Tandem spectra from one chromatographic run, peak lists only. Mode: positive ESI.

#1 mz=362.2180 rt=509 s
345.175:100 344.299:34 343.270:8 334.344:3 327.189:11 326.187:4 320.350:4 318.290:3 316.254:5 311.336:4 302.287:6 299.216:4 298.260:3 285.322:5 260.249:3 243.189:4 232.157:6 215.135:6 181.190:5 157.097:11 151.170:3 141.133:6 139.121:5 132.161:6 115.141:10 113.051:19 111.012:9 101.046:12 99.083:14 97.116:13

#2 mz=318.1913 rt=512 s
301.145:100 283.140:9 243.032:8 169.052:10 165.070:4 157.071:34 155.103:4 143.138:3 141.067:4 137.144:3 127.107:4 125.126:5 123.147:5 115.067:6 113.126:7 109.095:9 101.124:6 99.072:18 97.106:12

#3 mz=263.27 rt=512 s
245.227:4 245.190:3 245.154:9 245.118:5 217.159:3 203.107:4 132.139:100 123.081:4 104.992:16

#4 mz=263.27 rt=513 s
245.167:25 132.153:100

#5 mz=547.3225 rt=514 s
538.639:8 536.464:4 530.377:51 529.478:100 528.707:23 512.306:17 511.190:14 505.263:4 503.239:9 501.508:6 489.354:19 487.340:21 485.378:7 484.393:3 473.321:5 471.435:6 470.391:4 465.027:3 459.489:9 449.162:3 447.426:5 443.279:3 433.308:7 419.310:3 417.216:21 416.253:3 387.289:4 377.181:4 373.057:4 361.195:7 357.246:5 321.336:3 307.226:3 303.120:4 255.017:3 123.127:3

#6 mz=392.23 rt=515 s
384.147:7 375.176:100 374.251:93 373.277:19 357.148:30 356.410:9 348.244:8 346.327:8 341.274:7 334.290:7 332.247:7 329.208:14 315.229:9 304.175:6 285.285:6 280.185:19 279.120:16 262.193:9 195.038:19 171.098:7 167.117:10 157.022:19 150.008:11 149.014:24 141.145:9 139.038:6 131.103:6 127.080:10 125.121:7 123.058:12 115.082:10 113.115:24 109.037:8 101.121:8 99.005:22 97.083:12

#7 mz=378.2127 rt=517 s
369.441:8 361.275:94 360.324:100 359.294:24 343.294:27 342.345:19 334.223:6 331.360:8 319.208:6 318.232:22 316.344:7 304.279:6 295.293:9 290.313:13 287.028:11 280.305:6 278.315:6 275.230:7 248.243:24 243.221:7 191.207:11 165.201:8 157.126:55 155.176:9 142.169:9 141.140:29 139.184:12 137.128:16 131.169:10 125.161:8 123.099:19 115.047:29 113.066:27 111.074:26 101.099:30 85.105:16

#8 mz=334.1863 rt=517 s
326.098:6 317.226:100 316.305:72 306.261:3 299.241:14 298.210:3 289.289:5 288.305:6 274.181:10 267.171:8 259.285:6 258.242:3 257.172:10 256.270:6 243.072:3 215.201:15 203.195:7 202.257:3 181.201:4 171.159:16 169.195:16 167.118:8 157.138:15 155.172:9 153.142:6 151.174:5 149.085:9 139.138:4 131.111:7 129.122:3 127.047:4 123.076:11 115.099:27 111.086:10 101.138:26 97.062:21

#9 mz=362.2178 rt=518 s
345.822:5 345.188:100 344.256:25 343.389:9 327.187:12 317.234:4 302.179:8 287.189:4 260.202:4 243.157:3 232.185:5 215.262:6 181.190:6 157.112:13 132.161:5 123.106:8 113.096:11 111.088:7 109.142:3 101.058:14 97.016:13

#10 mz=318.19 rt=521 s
301.146:100 300.354:11 283.047:10 243.077:7 183.098:4 171.219:3 169.072:9 165.160:3 157.017:35 143.113:3 141.050:3 127.068:5 125.130:5 115.037:6 113.042:7 111.042:3 109.039:6 101.059:6 99.044:18 97.048:12 95.106:4

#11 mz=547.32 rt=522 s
538.307:6 536.418:4 530.345:56 529.471:100 528.848:28 515.481:5 512.389:14 511.384:11 503.603:9 502.652:4 501.534:5 489.327:17 487.196:28 485.471:6 473.230:7 471.414:5 469.237:4 459.310:17 447.487:5 443.481:7 433.233:7 431.241:5 417.320:18 415.321:5 407.460:4 401.305:4 379.182:5 377.317:4 361.317:5 357.261:5 345.229:4 343.311:5 311.170:5 305.091:4 273.223:5 123.013:6

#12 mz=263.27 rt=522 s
245.226:4 245.154:8 245.118:4 217.159:4 203.107:4 132.139:100 123.081:4 109.101:3 104.992:13

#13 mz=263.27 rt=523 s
245.175:27 221.221:3 203.204:3 146.163:3 132.149:100

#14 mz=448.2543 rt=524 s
439.698:11 431.271:100 430.496:60 429.439:24 413.214:32 412.255:8 403.325:6 397.315:5 395.281:7 388.352:9 385.359:6 381.234:7 371.198:14 318.204:35 301.185:7 290.227:11 289.246:10 243.244:6 204.234:7 187.093:8 169.136:22 165.161:6 157.094:18 155.140:5 142.149:9 141.127:19 139.091:5 136.955:5 125.094:7 123.152:15 121.132:7 115.126:17 113.149:11 111.077:7 101.123:6 97.130:10

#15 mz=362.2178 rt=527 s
345.158:100 344.376:37 334.297:3 327.199:13 302.261:15 301.133:3 288.209:4 285.154:6 259.094:3 243.192:6 232.266:5 215.064:4 169.173:3 157.132:16 141.150:3 139.135:5 137.168:3 132.118:5 125.102:4 123.058:10 121.131:3 115.115:9 113.111:15 111.037:8 101.029:11 99.058:16 97.104:13 95.063:5

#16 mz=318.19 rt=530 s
301.142:100 300.336:14 283.070:13 243.213:6 183.200:6 171.134:3 169.169:8 165.168:3 157.140:33 155.153:4 143.060:3 141.139:4 137.131:3 127.058:5 125.119:5 123.113:4 115.073:7 113.055:6 111.100:4 109.113:7 101.073:7 99.047:20 97.073:16 95.121:5

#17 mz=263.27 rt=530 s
245.227:4 245.190:3 245.154:9 245.118:5 217.159:3 203.107:4 132.138:100 123.080:3 104.992:14

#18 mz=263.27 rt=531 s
245.203:26 132.134:100

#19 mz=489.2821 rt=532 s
480.854:85 472.299:53 471.437:100 470.727:16 454.357:11 453.389:6 445.331:11 443.433:7 433.311:4 431.291:15 430.460:4 429.338:16 415.352:5 413.359:6 411.220:3 407.065:4 401.226:23 395.360:4 389.226:6 385.234:4 377.195:12 375.371:3 371.202:5 359.274:13 357.123:5 327.265:4 321.115:5 317.198:7 299.062:5 283.075:5 277.286:4 269.223:4 261.199:3 259.190:4 211.145:6 209.165:4

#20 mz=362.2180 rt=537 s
345.190:100 344.411:34 343.678:12 327.139:16 326.011:4 303.126:6 302.236:9 295.233:5 285.167:6 259.231:3 243.204:4 232.188:6 215.164:5 170.998:4 157.167:12 141.065:7 137.094:4 132.172:5 115.147:6 113.064:10 109.149:5 99.095:12 97.110:14

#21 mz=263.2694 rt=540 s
245.227:4 245.154:9 245.117:4 217.159:4 217.122:4 203.107:3 175.112:3 137.096:3 132.138:100 123.081:4 104.992:12

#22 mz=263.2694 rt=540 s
245.180:26 203.140:3 132.132:100

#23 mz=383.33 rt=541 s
383.329:100 366.413:1 365.268:14 355.311:1 347.258:2 341.320:1 337.239:2 325.042:1 323.311:4 309.222:1 295.244:3 285.235:1 283.181:1 281.240:1 279.309:1 271.241:1 267.225:1 265.247:1 253.134:3 251.174:1 247.239:1 239.217:1 237.186:1 225.128:1 223.099:1 213.255:1 209.186:1 195.125:1 193.150:1 181.154:1 179.144:1 165.156:1 163.154:1 157.154:1 137.062:1 123.034:2

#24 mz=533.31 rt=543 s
524.858:67 522.065:11 516.400:48 515.358:100 498.340:13 497.345:13 491.398:4 489.396:8 487.730:4 477.400:5 475.354:24 473.242:28 471.353:10 459.289:13 457.427:4 456.432:6 445.451:17 433.373:8 432.770:5 419.351:6 417.373:6 413.219:5 403.366:20 375.352:4 363.299:8 361.347:4 359.276:6 351.220:5 345.179:6 343.281:9 341.322:4 329.278:5 255.165:6 252.970:4 239.266:4 237.141:4

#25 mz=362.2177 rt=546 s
345.246:100 344.254:26 343.354:7 334.337:3 327.259:10 326.060:5 317.326:4 305.266:3 302.200:9 298.923:4 271.182:4 260.240:3 259.258:3 243.186:5 215.177:4 197.088:3 181.121:4 179.089:3 157.154:13 141.169:3 139.074:4 137.080:3 123.066:10 113.031:14 111.146:6 101.082:12 97.117:12

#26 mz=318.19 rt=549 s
301.134:100 300.326:14 283.166:9 243.070:9 203.123:3 183.170:3 169.069:9 165.152:3 157.067:38 155.080:4 141.093:5 137.076:4 127.053:4 125.065:4 123.158:4 115.148:6 113.040:7 111.054:4 109.056:7 101.101:6 99.053:21 97.075:16 95.063:5

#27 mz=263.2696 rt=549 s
245.227:4 245.154:6 245.118:4 217.159:4 203.108:4 132.139:100 123.080:3 104.992:11

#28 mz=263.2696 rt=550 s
245.180:25 132.129:100

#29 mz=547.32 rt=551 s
538.886:4 530.356:62 529.329:100 525.078:4 515.381:5 512.442:17 511.566:17 503.333:14 501.379:5 489.390:10 488.710:10 487.266:26 485.421:4 473.226:7 470.363:6 459.326:13 457.227:5 443.352:7 433.319:6 431.233:5 417.291:24 415.207:5 403.240:5 401.329:6 389.281:6 377.345:5 359.301:6 345.272:4 341.207:5 319.336:5 305.263:5 302.926:5 269.216:5 255.133:4 245.054:5 211.073:5

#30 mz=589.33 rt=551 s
418.018:19 269.134:26 255.186:20 255.122:48 219.133:19 209.166:21 197.081:33 195.098:37 193.085:20 187.818:19 144.107:21 137.057:47 123.081:40 123.042:100 113.059:31 97.065:29

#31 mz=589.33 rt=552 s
580.429:10 572.351:43 571.395:100 570.619:23 554.299:22 553.378:17 545.406:11 531.289:30 529.239:30 527.422:16 515.274:12 513.379:8 512.321:8 501.331:26 489.340:8 486.972:10 485.396:10 475.264:9 469.320:8 459.357:44 419.340:8 403.285:8 401.165:10 399.169:11 385.289:8 383.220:13 371.175:8 369.280:9 359.289:7 357.315:8 329.175:7 327.067:17 311.244:15 273.051:10 271.147:12 269.157:8

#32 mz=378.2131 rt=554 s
361.918:6 361.172:94 360.313:100 359.416:21 343.271:15 342.114:13 336.221:8 321.294:6 320.232:10 319.214:6 318.215:35 315.331:7 311.084:9 293.177:6 248.208:21 247.137:7 231.085:5 195.090:16 191.081:6 173.124:5 169.212:7 159.143:6 157.064:51 155.149:11 141.123:31 139.052:10 125.091:9 123.133:22 115.059:37 113.118:24 111.080:25 101.136:26 99.042:59 97.119:31 95.078:14 85.114:10

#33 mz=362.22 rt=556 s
345.220:100 344.344:34 343.336:8 334.309:3 327.270:11 326.287:3 303.263:4 302.287:10 287.294:4 285.257:4 243.137:6 232.247:6 215.188:4 181.183:6 157.094:13 141.075:7 123.114:8 115.095:11 113.035:15 111.107:5 101.066:11 97.070:15

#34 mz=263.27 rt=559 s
245.227:4 245.154:8 245.118:5 217.159:3 203.107:4 132.139:100 123.081:3 104.992:14

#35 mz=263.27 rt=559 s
245.168:26 217.162:3 203.097:4 132.116:100

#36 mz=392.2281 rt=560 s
392.225:100 375.186:69 374.292:54 373.341:10 357.237:21 348.257:6 346.234:5 341.208:5 334.322:5 332.076:11 329.136:6 304.260:3 286.205:4 280.115:18 279.204:8 262.062:6 261.137:5 252.243:4 243.066:3 196.203:8 195.169:12 185.129:4 171.105:5 167.133:5 157.128:17 150.011:13 149.058:17 139.133:4 127.142:3 125.117:5 123.105:5 115.125:6 113.119:19 111.086:4 109.136:6 99.099:15

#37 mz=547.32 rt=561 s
538.615:10 536.284:5 530.311:62 529.463:100 528.851:41 512.319:10 511.308:13 503.339:11 502.343:4 501.332:12 489.274:23 487.282:28 486.581:6 485.306:6 473.271:9 471.340:7 470.449:8 459.369:18 447.237:9 433.337:11 431.311:6 417.218:26 416.294:5 415.131:9 381.296:5 377.245:5 375.241:5 373.129:5 361.172:8 343.219:7 329.181:4 309.321:8 305.035:4 303.195:5 269.092:5 133.165:5

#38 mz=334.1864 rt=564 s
317.187:100 316.279:59 306.126:6 299.261:16 288.259:7 276.223:6 275.074:5 274.286:12 257.214:5 246.244:5 243.177:8 215.169:23 209.194:6 204.196:11 193.180:5 187.152:8 180.986:5 180.174:5 177.155:4 171.113:18 169.155:22 167.130:16 157.146:19 155.124:12 151.196:5 145.094:6 141.088:9 139.136:7 125.160:5 115.116:15 113.132:14 111.074:16 109.128:11 101.049:33 97.135:22 95.120:5

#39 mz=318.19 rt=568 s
301.025:100 283.217:12 243.121:7 241.117:4 203.042:4 169.061:9 165.086:3 157.066:34 155.121:3 143.067:4 141.080:4 127.055:4 125.088:6 123.050:4 115.078:6 113.047:4 109.138:6 101.075:6 99.083:20 97.085:12 95.111:4

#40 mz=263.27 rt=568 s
245.226:4 245.154:8 245.118:5 217.160:3 132.139:100 104.992:14

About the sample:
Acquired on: LTQ Velos ETD
Study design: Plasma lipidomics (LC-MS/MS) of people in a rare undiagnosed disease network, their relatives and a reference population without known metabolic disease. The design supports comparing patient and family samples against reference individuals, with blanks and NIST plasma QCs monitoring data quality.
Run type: blank
Method: LC-MS/MS lipidomics positive mode
Data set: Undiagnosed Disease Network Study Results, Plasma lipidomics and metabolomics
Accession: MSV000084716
